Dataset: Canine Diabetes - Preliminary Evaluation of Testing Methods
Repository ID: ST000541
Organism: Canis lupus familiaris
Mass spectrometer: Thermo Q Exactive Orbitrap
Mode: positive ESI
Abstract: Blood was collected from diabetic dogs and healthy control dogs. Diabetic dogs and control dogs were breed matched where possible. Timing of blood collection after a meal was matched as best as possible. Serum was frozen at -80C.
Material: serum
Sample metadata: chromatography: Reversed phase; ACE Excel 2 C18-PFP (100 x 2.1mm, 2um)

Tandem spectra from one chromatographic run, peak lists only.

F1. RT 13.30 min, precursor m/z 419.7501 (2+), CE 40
86.0963 / 100%, 184.0733 / 31%, 71.0731 / 27%, 124.9997 / 24%, 478.3358 / 20%, 163.0160 / 20%, 569.0500 / 19%, 586.7086 / 18%, 354.7135 / 16%, 192.4309 / 15%

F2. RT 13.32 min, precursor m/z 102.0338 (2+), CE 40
60.0448 / 100%, 59.0606 / 20%, 56.9651 / 16%, 61.0399 / 12%, 76.5152 / 7%, 67.5099 / 7%, 61.0480 / 7%, 79.0179 / 5%, 88.0232 / 5%

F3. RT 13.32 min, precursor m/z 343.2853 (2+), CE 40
184.0733 / 100%, 264.2693 / 69%, 86.0965 / 56%, 82.0651 / 23%, 124.9997 / 22%, 57.0700 / 14%, 76.2344 / 10%, 429.6519 / 10%, 273.1012 / 10%, 225.6041 / 10%

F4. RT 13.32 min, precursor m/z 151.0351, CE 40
97.0096 / 100%, 88.0041 / 71%, 115.9638 / 19%, 133.9744 / 15%, 106.0146 / 14%, 111.0200 / 10%, 116.9718 / 6%, 138.9799 / 5%

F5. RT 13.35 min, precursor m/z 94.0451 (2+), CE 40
71.0292 / 100%, 80.0346 / 50%, 59.5213 / 20%, 82.5374 / 12%, 68.5265 / 11%, 71.5297 / 10%, 72.0280 / 8%, 54.0342 / 7%, 80.5352 / 4%

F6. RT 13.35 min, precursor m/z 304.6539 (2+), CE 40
304.6558 / 100%, 104.1068 / 84%, 138.5299 / 79%, 86.0966 / 72%, 184.0734 / 36%, 124.9998 / 28%, 131.0017 / 27%, 56.9651 / 22%, 157.5378 / 21%, 240.0975 / 20%

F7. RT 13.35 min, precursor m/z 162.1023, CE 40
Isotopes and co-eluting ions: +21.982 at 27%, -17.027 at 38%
162.1030 / 100%, 105.0337 / 51%, 74.1355 / 27%, 59.6172 / 27%, 108.1773 / 27%, 102.3574 / 27%

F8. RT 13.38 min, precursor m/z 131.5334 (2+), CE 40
97.0095 / 100%, 88.0043 / 58%, 98.0072 / 26%, 99.5120 / 23%, 115.9641 / 22%, 133.9744 / 15%, 89.0020 / 15%, 106.0146 / 15%, 108.5174 / 13%, 116.9722 / 8%

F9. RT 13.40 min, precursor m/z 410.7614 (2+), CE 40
343.1955 / 100%, 86.0967 / 86%, 337.2039 / 57%, 163.0155 / 29%, 478.3304 / 27%, 81.0698 / 20%, 141.9392 / 17%, 71.0731 / 17%, 511.6042 / 17%, 125.0009 / 17%

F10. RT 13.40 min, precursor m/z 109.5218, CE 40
87.0040 / 100%, 96.0094 / 30%, 74.9975 / 11%, 77.9984 / 6%, 84.0029 / 5%, 98.0134 / 5%

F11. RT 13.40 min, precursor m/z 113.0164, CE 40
98.0071 / 100%, 89.0023 / 43%, 107.0121 / 12%, 99.0060 / 11%, 90.0011 / 8%, 108.0111 / 6%

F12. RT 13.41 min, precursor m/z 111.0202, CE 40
97.0096 / 100%, 88.0043 / 87%, 87.0040 / 68%, 98.0072 / 44%, 106.0151 / 20%, 96.0092 / 9%, 72.9370 / 6%, 89.0017 / 5%

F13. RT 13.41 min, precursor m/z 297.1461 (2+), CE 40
271.9825 / 100%, 57.0703 / 87%, 92.0754 / 75%, 233.8995 / 56%, 228.8926 / 55%, 240.1003 / 53%, 67.0545 / 50%, 213.9416 / 49%, 94.7947 / 48%, 121.6088 / 46%

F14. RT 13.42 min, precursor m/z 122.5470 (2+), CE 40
88.0232 / 100%, 56.9651 / 71%, 79.0179 / 68%, 76.5151 / 33%, 67.5100 / 31%, 99.5310 / 14%, 90.5259 / 10%, 97.0286 / 10%, 58.5048 / 6%, 70.0125 / 6%

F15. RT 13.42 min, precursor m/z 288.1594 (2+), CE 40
172.9523 / 100%, 125.0004 / 97%, 449.1927 / 92%, 184.0732 / 83%, 99.6468 / 83%, 124.0866 / 83%, 57.0704 / 78%, 77.2852 / 75%, 57.6953 / 71%, 110.0814 / 71%

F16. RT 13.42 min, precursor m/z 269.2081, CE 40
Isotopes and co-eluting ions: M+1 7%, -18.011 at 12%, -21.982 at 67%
269.2092 / 100%, 71.0856 / 19%, 165.7962 / 17%, 53.0203 / 16%, 67.9369 / 15%

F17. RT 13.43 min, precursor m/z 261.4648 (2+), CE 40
155.9742 / 100%, 203.8799 / 71%, 87.6052 / 55%, 464.4973 / 54%, 354.6992 / 53%, 60.6688 / 51%, 110.4505 / 50%, 140.7014 / 49%, 281.6979 / 49%, 73.1065 / 47%

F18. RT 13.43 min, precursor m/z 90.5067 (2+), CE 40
66.9341 / 100%, 152.9211 / 96%, 153.2372 / 88%, 73.8083 / 87%, 107.2169 / 81%, 74.4705 / 77%, 83.8811 / 72%, 162.9362 / 71%

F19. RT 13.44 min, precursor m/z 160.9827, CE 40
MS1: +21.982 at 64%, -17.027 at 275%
72.2639 / 100%, 112.5438 / 99%, 153.0855 / 95%

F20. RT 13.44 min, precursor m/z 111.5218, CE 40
97.0095 / 100%, 88.0042 / 77%, 98.0073 / 53%, 89.0020 / 43%, 106.0146 / 17%

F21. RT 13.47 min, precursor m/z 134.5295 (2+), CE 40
99.0060 / 100%, 100.0058 / 50%, 90.0005 / 43%, 91.0004 / 31%, 101.5084 / 23%, 119.9571 / 17%, 102.5085 / 16%, 137.9673 / 14%, 108.0112 / 14%, 121.9570 / 11%

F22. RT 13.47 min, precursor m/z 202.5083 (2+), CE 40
102.9486 / 100%, 155.9741 / 75%, 131.1639 / 73%, 125.9639 / 73%, 305.6982 / 73%, 135.3858 / 68%, 81.4234 / 66%, 303.0612 / 65%, 141.4608 / 65%, 54.7173 / 61%

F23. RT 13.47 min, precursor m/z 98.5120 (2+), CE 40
57.0451 / 100%, 57.0530 / 33%, 72.0443 / 20%, 56.0497 / 16%, 80.6797 / 14%, 158.5792 / 13%, 71.7323 / 13%, 139.1190 / 13%, 66.9072 / 12%, 69.9429 / 12%

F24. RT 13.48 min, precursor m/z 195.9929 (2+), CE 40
95.0491 / 100%, 167.0701 / 44%, 155.9743 / 41%, 102.9482 / 29%, 121.0285 / 25%, 149.0596 / 23%, 51.9402 / 22%, 149.9611 / 22%, 143.9743 / 20%, 125.9639 / 19%

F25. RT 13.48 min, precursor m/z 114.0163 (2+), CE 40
71.0291 / 100%, 80.0344 / 52%, 99.0059 / 33%, 90.0007 / 19%, 82.5371 / 19%, 100.0056 / 18%, 91.0008 / 18%, 121.9662 / 12%, 59.5214 / 9%, 68.5265 / 9%

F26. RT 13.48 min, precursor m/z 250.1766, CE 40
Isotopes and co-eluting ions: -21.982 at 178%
250.1766 / 100%, 216.0514 / 59%, 161.0965 / 49%, 231.8491 / 45%, 226.2432 / 44%

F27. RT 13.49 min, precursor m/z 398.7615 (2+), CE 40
337.2056 / 100%, 86.0963 / 52%, 478.3305 / 52%, 92.0762 / 42%, 184.0742 / 41%, 319.1913 / 39%, 56.9652 / 34%, 81.0701 / 32%, 393.4435 / 29%, 123.0444 / 27%

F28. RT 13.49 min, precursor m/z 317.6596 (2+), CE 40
57.0701 / 100%, 240.0996 / 85%, 71.0855 / 72%, 86.0965 / 69%, 256.0244 / 62%, 95.0856 / 60%, 274.0346 / 51%, 102.0912 / 48%, 104.1067 / 46%, 332.0406 / 45%

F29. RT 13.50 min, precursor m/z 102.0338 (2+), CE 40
60.0448 / 100%, 59.0607 / 23%, 61.0399 / 11%, 56.9651 / 10%, 76.5152 / 6%, 61.0480 / 4%, 88.0234 / 4%

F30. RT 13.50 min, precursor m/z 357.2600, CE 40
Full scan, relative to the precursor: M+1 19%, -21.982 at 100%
357.2607 / 100%, 67.0546 / 2%, 92.0770 / 2%, 66.9111 / 2%, 115.1374 / 2%, 81.0695 / 2%, 184.0732 / 2%

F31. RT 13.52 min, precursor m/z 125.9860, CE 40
84.0446 / 100%, 84.0556 / 61%, 84.9595 / 58%, 67.9348 / 41%

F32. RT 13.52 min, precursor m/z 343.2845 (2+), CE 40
184.0736 / 100%, 264.2678 / 59%, 86.0961 / 57%, 124.9997 / 26%, 92.0827 / 16%, 205.1253 / 12%, 543.1429 / 12%, 320.2376 / 11%, 242.3477 / 11%, 487.6543 / 11%

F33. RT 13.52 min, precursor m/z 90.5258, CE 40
53.5281 / 100%, 51.7707 / 82%

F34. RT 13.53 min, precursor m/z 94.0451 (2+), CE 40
71.0291 / 100%, 80.0345 / 55%, 59.5213 / 29%, 82.5370 / 26%, 72.0277 / 15%, 54.0341 / 11%, 68.5265 / 7%, 71.5299 / 7%, 80.5350 / 5%, 62.0239 / 5%

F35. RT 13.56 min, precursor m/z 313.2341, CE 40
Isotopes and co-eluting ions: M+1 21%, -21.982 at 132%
313.2357 / 100%, 104.1070 / 4%, 86.0964 / 4%, 193.2233 / 3%, 149.1739 / 3%, 107.0603 / 3%, 232.1815 / 2%

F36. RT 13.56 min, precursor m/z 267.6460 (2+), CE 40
297.5229 / 100%, 534.8946 / 76%, 141.9202 / 70%, 157.9032 / 67%, 79.2350 / 64%, 114.3841 / 61%, 86.8368 / 61%, 69.6154 / 61%

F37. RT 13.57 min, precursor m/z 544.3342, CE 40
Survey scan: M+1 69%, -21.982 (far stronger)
86.0964 / 100%, 485.2653 / 85%, 104.1068 / 63%, 184.0733 / 54%, 146.9818 / 54%, 544.3386 / 50%, 55.0546 / 36%, 69.0699 / 35%, 124.9997 / 32%, 67.0543 / 18%

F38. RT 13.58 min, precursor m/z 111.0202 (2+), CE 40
97.0096 / 100%, 88.0040 / 78%, 87.0039 / 60%, 115.9639 / 28%, 98.0070 / 24%, 99.5120 / 21%, 106.0145 / 19%, 133.9744 / 18%, 88.5029 / 10%, 113.9635 / 10%

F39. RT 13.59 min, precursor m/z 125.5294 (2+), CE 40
90.0197 / 100%, 84.0444 / 78%, 60.9580 / 65%, 81.0142 / 51%, 83.0605 / 50%, 69.5064 / 33%, 84.9598 / 27%, 84.0558 / 21%, 78.5118 / 17%, 219.5697 / 16%

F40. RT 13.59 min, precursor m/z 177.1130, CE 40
59.4569 / 100%, 63.3878 / 97%, 167.2330 / 96%

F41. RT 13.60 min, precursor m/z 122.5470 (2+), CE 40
88.0231 / 100%, 79.0179 / 91%, 56.9650 / 84%, 76.5152 / 40%, 67.5100 / 39%, 90.5259 / 13%, 99.5309 / 13%, 97.0285 / 9%, 58.5047 / 8%, 70.0125 / 8%

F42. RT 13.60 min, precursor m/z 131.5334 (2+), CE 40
97.0096 / 100%, 88.0041 / 57%, 98.0072 / 26%, 99.5121 / 21%, 115.9638 / 20%, 89.0021 / 15%, 133.9745 / 14%, 106.0146 / 12%, 108.5175 / 11%, 116.9719 / 7%

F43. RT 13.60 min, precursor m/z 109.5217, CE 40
87.0040 / 100%, 96.0092 / 31%, 74.9976 / 13%, 84.0028 / 7%, 77.9985 / 5%, 71.9401 / 5%, 72.9370 / 5%

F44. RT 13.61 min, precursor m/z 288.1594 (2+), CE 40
138.5297 / 100%, 104.1071 / 42%, 184.0734 / 35%, 86.0966 / 34%, 157.5379 / 34%, 57.0702 / 19%, 56.9649 / 17%, 166.5430 / 12%, 240.1003 / 11%, 276.6547 / 11%

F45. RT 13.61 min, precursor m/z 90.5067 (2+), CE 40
92.0765 / 100%, 171.6370 / 96%, 72.0807 / 93%, 60.3861 / 92%, 169.7746 / 90%, 82.0424 / 86%, 105.4900 / 81%, 64.1367 / 75%

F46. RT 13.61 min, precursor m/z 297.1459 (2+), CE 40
233.8998 / 100%, 115.9639 / 63%, 240.1000 / 61%, 394.2896 / 58%, 133.9749 / 57%, 57.0704 / 57%, 253.2592 / 53%, 514.3595 / 45%, 84.7762 / 45%, 84.1785 / 44%

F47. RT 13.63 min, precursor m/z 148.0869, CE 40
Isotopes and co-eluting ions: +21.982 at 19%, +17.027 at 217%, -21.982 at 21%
123.9642 / 100%, 64.9275 / 99%, 148.0867 / 71%, 82.1061 / 8%, 78.0345 / 8%

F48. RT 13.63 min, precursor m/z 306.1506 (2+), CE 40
407.9575 / 100%, 260.5823 / 95%, 250.5632 / 95%, 50.8394 / 89%

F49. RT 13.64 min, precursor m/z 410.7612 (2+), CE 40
86.0966 / 100%, 343.1955 / 92%, 478.3261 / 61%, 57.0702 / 32%, 89.0595 / 31%, 337.2058 / 27%, 319.1931 / 19%, 393.3159 / 17%, 163.0154 / 16%, 106.4450 / 16%

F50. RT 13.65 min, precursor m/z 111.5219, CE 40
97.0096 / 100%, 88.0041 / 61%, 98.0067 / 41%, 89.0023 / 31%, 106.0146 / 15%, 107.0124 / 14%

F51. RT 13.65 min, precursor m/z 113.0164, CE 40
98.0071 / 100%, 89.0021 / 75%, 99.0060 / 20%, 90.0006 / 14%, 107.0133 / 9%, 91.0012 / 9%

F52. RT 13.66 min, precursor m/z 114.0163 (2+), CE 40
71.0291 / 100%, 80.0344 / 46%, 99.0060 / 41%, 91.0008 / 22%, 100.0058 / 17%, 90.0006 / 17%, 82.5371 / 15%, 74.0599 / 12%, 121.9660 / 12%, 59.5213 / 11%

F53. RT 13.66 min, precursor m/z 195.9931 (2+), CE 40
155.9746 / 100%, 95.0494 / 73%, 125.9640 / 53%, 102.9485 / 46%, 149.9622 / 45%, 143.9748 / 38%, 51.9405 / 35%, 167.0703 / 33%, 131.9741 / 33%, 178.9910 / 31%

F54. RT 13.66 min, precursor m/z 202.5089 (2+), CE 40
178.3691 / 100%, 155.9757 / 96%, 250.7361 / 92%, 102.9486 / 87%, 109.4737 / 84%, 225.2833 / 83%, 117.0156 / 82%, 117.9790 / 82%, 100.3512 / 78%

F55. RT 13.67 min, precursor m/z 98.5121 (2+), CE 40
57.0450 / 100%, 57.0531 / 25%, 56.0497 / 17%, 55.5930 / 12%, 115.7138 / 10%, 110.0267 / 10%

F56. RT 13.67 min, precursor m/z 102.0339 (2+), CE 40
60.0447 / 100%, 59.0606 / 19%, 61.0399 / 10%, 56.9651 / 7%, 61.0480 / 5%

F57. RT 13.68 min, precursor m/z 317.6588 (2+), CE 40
57.0702 / 100%, 71.0857 / 62%, 256.0247 / 39%, 104.1068 / 39%, 86.0963 / 38%, 240.1001 / 35%, 95.0856 / 33%, 184.0733 / 33%, 332.0411 / 32%, 314.0272 / 30%

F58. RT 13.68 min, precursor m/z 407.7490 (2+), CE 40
86.0967 / 100%, 184.0736 / 87%, 478.3295 / 69%, 57.7284 / 22%, 191.0862 / 21%, 189.0051 / 20%, 203.5007 / 20%, 293.7197 / 18%, 83.8029 / 18%, 64.4074 / 18%

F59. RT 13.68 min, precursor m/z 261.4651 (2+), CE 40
155.9749 / 100%, 469.9586 / 50%, 105.9519 / 49%, 173.4873 / 48%, 148.7186 / 46%, 66.8363 / 46%, 126.8133 / 46%, 53.9812 / 40%

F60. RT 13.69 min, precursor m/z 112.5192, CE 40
98.0072 / 100%, 89.0021 / 39%, 107.0125 / 11%, 99.0056 / 10%, 90.0009 / 7%, 61.0034 / 6%, 66.9093 / 5%
